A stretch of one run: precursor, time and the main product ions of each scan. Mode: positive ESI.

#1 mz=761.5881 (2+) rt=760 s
86.096 | 7
184.073 | 100
185.077 | 11

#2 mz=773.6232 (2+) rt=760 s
86.096 | 8
184.073 | 100
185.077 | 13

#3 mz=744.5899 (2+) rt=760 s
86.096 | 7
184.073 | 100
603.531 | 5

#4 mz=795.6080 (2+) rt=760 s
57.070 | 4
71.085 | 4
81.070 | 4
86.096 | 13
95.085 | 5
125.000 | 5
146.981 | 4
184.073 | 100
185.077 | 12
654.553 | 12

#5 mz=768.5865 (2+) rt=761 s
55.054 | 9
57.034 | 22
57.070 | 63
67.054 | 13
69.070 | 25
71.073 | 9
71.085 | 51
81.070 | 12
83.085 | 23
85.101 | 38
86.096 | 72
95.085 | 16
97.101 | 22
104.107 | 15
111.117 | 10
120.966 | 17
133.101 | 6
146.982 | 100
164.008 | 13
184.073 | 40
341.304 | 24
563.541 | 41
585.521 | 27
605.543 | 6
627.529 | 27
686.438 | 17
709.512 | 47
768.591 | 7

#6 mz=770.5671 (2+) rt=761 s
86.096 | 9
184.073 | 100
341.304 | 5
629.548 | 8

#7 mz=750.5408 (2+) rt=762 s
55.054 | 10
67.054 | 25
69.033 | 15
69.070 | 16
71.085 | 10
79.054 | 14
81.070 | 30
83.085 | 15
91.991 | 10
93.070 | 11
95.085 | 33
97.101 | 12
109.101 | 20
119.085 | 9
120.966 | 99
121.101 | 14
123.116 | 9
135.117 | 11
145.997 | 16
164.008 | 100
176.992 | 9
184.072 | 24
185.077 | 9
441.238 | 19
587.537 | 15
607.555 | 8
609.518 | 19
707.498 | 36

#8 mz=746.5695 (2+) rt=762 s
86.096 | 8
184.073 | 100
605.548 | 6

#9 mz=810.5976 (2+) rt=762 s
81.070 | 4
86.096 | 23
109.101 | 5
146.982 | 47
184.073 | 100
605.551 | 8
627.527 | 17
751.532 | 4

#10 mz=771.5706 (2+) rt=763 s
57.070 | 6
71.085 | 5
81.070 | 5
86.096 | 8
93.070 | 4
95.085 | 8
184.073 | 100
185.077 | 13
341.304 | 10
342.307 | 10
630.552 | 15

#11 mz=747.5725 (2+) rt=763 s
86.096 | 7
184.073 | 100
185.076 | 14
606.553 | 15

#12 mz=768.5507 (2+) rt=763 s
57.034 | 15
57.070 | 42
67.054 | 13
69.070 | 24
71.085 | 43
81.069 | 18
83.085 | 25
85.101 | 33
86.096 | 50
95.085 | 22
97.101 | 25
104.107 | 13
105.070 | 7
109.101 | 10
111.117 | 9
120.966 | 88
135.117 | 8
146.981 | 81
164.008 | 100
184.073 | 44
341.304 | 25
563.540 | 28
585.525 | 18
605.549 | 34
627.532 | 61
686.436 | 26
709.513 | 48
725.494 | 8

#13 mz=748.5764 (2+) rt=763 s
55.054 | 5
57.070 | 26
67.054 | 15
69.070 | 14
71.085 | 16
81.070 | 23
83.085 | 19
85.101 | 15
86.096 | 8
95.085 | 34
97.101 | 19
109.101 | 21
111.117 | 7
121.101 | 7
123.117 | 7
135.116 | 7
184.073 | 100
185.077 | 20
186.078 | 9
265.252 | 6
267.266 | 5
310.301 | 6
339.289 | 4
605.549 | 79
606.552 | 11
607.555 | 35

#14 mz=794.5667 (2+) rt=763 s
83.085 | 4
86.096 | 12
146.981 | 6
184.073 | 100

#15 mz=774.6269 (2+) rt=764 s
57.070 | 9
67.054 | 13
69.033 | 9
69.070 | 9
79.054 | 12
81.070 | 15
83.085 | 10
86.096 | 8
91.054 | 9
93.070 | 10
95.085 | 16
97.065 | 18
97.101 | 9
107.085 | 8
120.966 | 100
121.101 | 12
133.100 | 7
135.117 | 9
145.997 | 14
164.008 | 83
176.992 | 9
184.073 | 75
185.077 | 12
307.299 | 23
445.268 | 11
463.220 | 35
633.521 | 45
731.497 | 41

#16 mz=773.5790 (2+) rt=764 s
86.096 | 7
184.073 | 100
185.077 | 12
630.551 | 4

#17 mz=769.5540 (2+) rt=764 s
55.054 | 6
57.070 | 19
67.054 | 5
69.070 | 8
71.085 | 15
81.070 | 8
83.085 | 12
85.101 | 10
86.096 | 10
95.085 | 15
97.101 | 7
109.101 | 7
120.966 | 100
145.998 | 6
146.981 | 16
164.008 | 95
165.012 | 10
184.073 | 10
229.000 | 6
564.543 | 7
606.552 | 34
627.530 | 8
628.534 | 55
710.516 | 9
726.504 | 7

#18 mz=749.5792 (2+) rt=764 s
55.054 | 7
57.070 | 24
67.054 | 14
69.070 | 16
71.085 | 20
81.070 | 20
83.085 | 17
84.089 | 4
85.101 | 13
95.085 | 28
96.089 | 6
97.101 | 19
109.101 | 16
111.116 | 7
121.101 | 7
123.116 | 7
135.117 | 5
184.073 | 19
185.077 | 6
266.255 | 4
310.301 | 4
606.552 | 100
607.554 | 6
608.558 | 20

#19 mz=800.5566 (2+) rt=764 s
86.096 | 8
120.966 | 4
184.073 | 100

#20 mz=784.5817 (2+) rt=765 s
57.070 | 12
71.085 | 10
81.070 | 6
83.085 | 4
85.101 | 5
86.096 | 31
95.085 | 7
97.101 | 4
104.992 | 4
109.101 | 5
146.981 | 100
184.073 | 34
579.533 | 20
601.516 | 33
725.507 | 9

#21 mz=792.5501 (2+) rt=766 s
57.070 | 10
67.054 | 7
69.070 | 7
71.085 | 8
81.070 | 9
83.085 | 10
85.101 | 5
86.096 | 13
93.070 | 6
95.085 | 14
97.101 | 5
107.085 | 5
109.101 | 9
120.966 | 72
121.101 | 8
123.117 | 5
146.982 | 16
164.008 | 68
169.986 | 9
184.073 | 100
185.077 | 35
186.077 | 25
341.303 | 19
441.238 | 6
629.546 | 12
651.529 | 77
749.508 | 7
792.540 | 19

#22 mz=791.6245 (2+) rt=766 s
86.096 | 10
184.073 | 100
185.077 | 26
186.078 | 19

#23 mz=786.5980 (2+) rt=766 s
86.096 | 8
184.073 | 100
185.077 | 8

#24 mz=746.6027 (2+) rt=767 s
55.054 | 6
57.070 | 25
67.054 | 11
69.070 | 15
71.085 | 22
81.070 | 20
83.085 | 18
85.101 | 15
95.085 | 30
97.101 | 16
109.101 | 15
111.116 | 7
121.101 | 7
123.116 | 6
135.117 | 8
184.073 | 18
265.252 | 8
308.293 | 8
605.549 | 100

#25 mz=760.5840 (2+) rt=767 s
86.096 | 8
184.073 | 100

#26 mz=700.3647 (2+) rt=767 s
57.070 | 93
60.045 | 33
66.713 | 27
68.936 | 35
71.086 | 60
77.399 | 33
81.069 | 53
85.101 | 79
91.998 | 77
95.085 | 100
97.101 | 50
109.101 | 42
121.126 | 32
159.824 | 36
171.014 | 63
203.765 | 36
265.582 | 37
340.002 | 36
695.965 | 43

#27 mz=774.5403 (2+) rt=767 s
57.070 | 4
67.054 | 5
69.033 | 6
69.070 | 5
79.054 | 4
81.070 | 7
86.096 | 7
93.070 | 6
95.085 | 7
97.065 | 4
107.085 | 5
109.101 | 5
120.966 | 37
121.101 | 6
164.008 | 25
176.992 | 5
184.073 | 100
185.076 | 14
186.077 | 5
307.298 | 8
463.219 | 9
631.555 | 5
633.521 | 18
731.494 | 16

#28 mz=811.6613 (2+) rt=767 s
57.070 | 4
81.069 | 5
83.085 | 4
86.096 | 34
87.100 | 5
95.085 | 5
146.981 | 98
147.985 | 5
184.073 | 100
606.553 | 18
627.530 | 7
628.533 | 37
752.526 | 9

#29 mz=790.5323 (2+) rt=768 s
86.096 | 9
124.999 | 4
184.073 | 100
185.076 | 22
186.078 | 7

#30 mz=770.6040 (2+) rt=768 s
55.054 | 8
57.070 | 32
67.054 | 18
69.070 | 16
71.085 | 40
79.054 | 15
81.070 | 32
83.085 | 16
85.101 | 23
86.096 | 7
93.070 | 24
95.085 | 33
97.101 | 23
109.101 | 21
111.117 | 10
120.966 | 95
121.101 | 17
123.116 | 13
135.117 | 12
149.132 | 7
164.008 | 28
166.015 | 78
184.073 | 96
332.294 | 7
341.304 | 100
605.547 | 31
627.528 | 34
629.547 | 81

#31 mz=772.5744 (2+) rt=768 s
86.096 | 7
95.085 | 5
184.073 | 100
341.304 | 9
629.545 | 6

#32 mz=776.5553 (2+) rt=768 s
57.034 | 13
57.070 | 40
67.054 | 12
69.070 | 8
71.085 | 43
79.054 | 10
85.101 | 30
86.096 | 8
91.054 | 8
93.070 | 8
95.085 | 12
117.070 | 6
120.966 | 59
121.101 | 6
131.085 | 7
145.998 | 10
164.008 | 50
184.073 | 100
294.314 | 7
385.273 | 21
392.292 | 6
447.280 | 6
484.478 | 6
613.549 | 11
635.537 | 29
695.145 | 5
733.511 | 35
776.553 | 6

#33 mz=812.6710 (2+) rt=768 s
86.096 | 13
146.981 | 12
184.073 | 100
185.077 | 4
629.539 | 5

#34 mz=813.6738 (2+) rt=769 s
86.096 | 9
125.000 | 4
146.982 | 5
184.073 | 100
185.077 | 10

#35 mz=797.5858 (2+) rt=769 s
86.096 | 9
184.073 | 100
185.076 | 12
656.568 | 9

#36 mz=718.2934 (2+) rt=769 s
55.054 | 14
57.070 | 15
61.560 | 8
65.264 | 7
69.070 | 21
71.085 | 10
81.070 | 15
83.085 | 15
85.101 | 10
86.096 | 10
89.034 | 10
95.085 | 22
97.101 | 16
109.101 | 17
129.207 | 8
131.806 | 8
135.117 | 9
137.441 | 8
141.166 | 9
174.231 | 8
184.073 | 100
339.287 | 31
340.292 | 38
341.296 | 11
353.304 | 11
577.521 | 23
638.534 | 9
742.090 | 8

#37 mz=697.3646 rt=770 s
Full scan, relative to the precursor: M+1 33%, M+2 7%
57.070 | 72
71.085 | 66
81.070 | 47
83.085 | 57
85.101 | 100
95.085 | 61
97.101 | 81
109.101 | 54
111.116 | 44
115.960 | 34
171.126 | 37
202.873 | 41
230.007 | 35
276.133 | 38
309.057 | 33
340.003 | 60
484.968 | 43

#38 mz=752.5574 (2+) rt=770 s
55.054 | 10
57.070 | 11
67.054 | 42
69.070 | 17
79.054 | 26
81.070 | 41
83.085 | 15
91.054 | 39
93.070 | 40
95.085 | 37
97.065 | 19
97.101 | 11
105.070 | 24
107.085 | 24
109.101 | 18
117.069 | 13
119.085 | 32
121.101 | 25
129.054 | 16
131.085 | 13
133.101 | 24
135.117 | 16
147.116 | 14
203.179 | 27
294.315 | 50
307.299 | 19
361.273 | 100
392.291 | 52

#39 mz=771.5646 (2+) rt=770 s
57.070 | 27
67.054 | 16
69.070 | 13
71.085 | 24
79.054 | 13
81.070 | 25
83.085 | 11
85.101 | 18
86.096 | 8
93.070 | 15
95.085 | 33
97.101 | 18
107.085 | 7
109.101 | 18
120.966 | 94
121.101 | 10
125.000 | 6
149.133 | 7
164.008 | 16
166.015 | 89
184.073 | 100
185.077 | 13
341.304 | 36
342.307 | 34
606.550 | 41
628.532 | 44
629.542 | 6
630.548 | 46

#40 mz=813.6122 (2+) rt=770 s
86.096 | 10
146.981 | 5
184.073 | 100
185.077 | 8

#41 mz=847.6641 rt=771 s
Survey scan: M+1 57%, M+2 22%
86.096 | 6
184.073 | 100

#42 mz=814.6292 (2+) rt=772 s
86.096 | 8
184.073 | 100
185.077 | 6

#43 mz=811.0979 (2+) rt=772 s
57.070 | 6
69.070 | 4
81.070 | 5
83.085 | 5
86.096 | 40
95.085 | 7
97.101 | 5
125.000 | 5
146.981 | 100
184.073 | 74
467.252 | 5
605.546 | 15
606.552 | 6
627.531 | 33
628.534 | 11
751.517 | 8

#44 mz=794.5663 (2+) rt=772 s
57.070 | 14
67.054 | 7
69.070 | 10
71.085 | 11
81.070 | 13
83.085 | 16
85.101 | 7
86.096 | 15
95.085 | 16
97.101 | 8
104.107 | 6
109.101 | 7
111.116 | 7
120.966 | 45
121.101 | 5
123.116 | 4
145.998 | 4
146.981 | 20
164.008 | 48
184.073 | 100
262.253 | 7
589.555 | 4
606.553 | 29
611.538 | 6
631.563 | 14
653.548 | 32
735.519 | 9

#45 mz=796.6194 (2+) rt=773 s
57.070 | 7
67.054 | 5
71.085 | 5
81.070 | 7
85.101 | 4
86.096 | 7
91.054 | 5
95.085 | 8
105.070 | 4
109.101 | 5
184.073 | 100
655.564 | 31

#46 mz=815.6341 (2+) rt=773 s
86.096 | 7
184.073 | 100
185.077 | 12

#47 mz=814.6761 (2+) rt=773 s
86.096 | 8
184.073 | 100

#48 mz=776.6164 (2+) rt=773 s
86.096 | 8
120.966 | 5
164.008 | 5
184.073 | 100

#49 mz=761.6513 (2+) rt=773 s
86.096 | 7
184.073 | 100
185.076 | 7

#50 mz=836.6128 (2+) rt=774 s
69.070 | 5
81.070 | 5
83.085 | 5
86.096 | 35
95.085 | 7
97.101 | 6
109.101 | 4
146.981 | 100
184.073 | 13
631.563 | 13
653.541 | 35
777.540 | 8
836.613 | 4

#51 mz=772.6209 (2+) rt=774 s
55.054 | 9
57.070 | 9
67.054 | 17
69.070 | 25
71.085 | 6
81.070 | 25
83.085 | 23
86.096 | 6
93.070 | 7
95.085 | 33
97.101 | 17
107.085 | 6
109.101 | 19
111.117 | 9
121.101 | 15
123.117 | 9
135.117 | 15
149.132 | 7
184.073 | 85
265.252 | 10
293.284 | 8
308.294 | 6
631.564 | 100

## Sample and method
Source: Homo sapiens
MS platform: Thermo Q Exactive Orbitrap
Preparation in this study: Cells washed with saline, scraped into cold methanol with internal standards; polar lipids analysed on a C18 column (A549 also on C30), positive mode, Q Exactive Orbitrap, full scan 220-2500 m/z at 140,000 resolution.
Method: reversed phase C18, positive mode
Time: 24 hours
Treatment: 13C3 serine tracer
Material: lung cancer cells
Strain: A549
Genotype: wild type
Project: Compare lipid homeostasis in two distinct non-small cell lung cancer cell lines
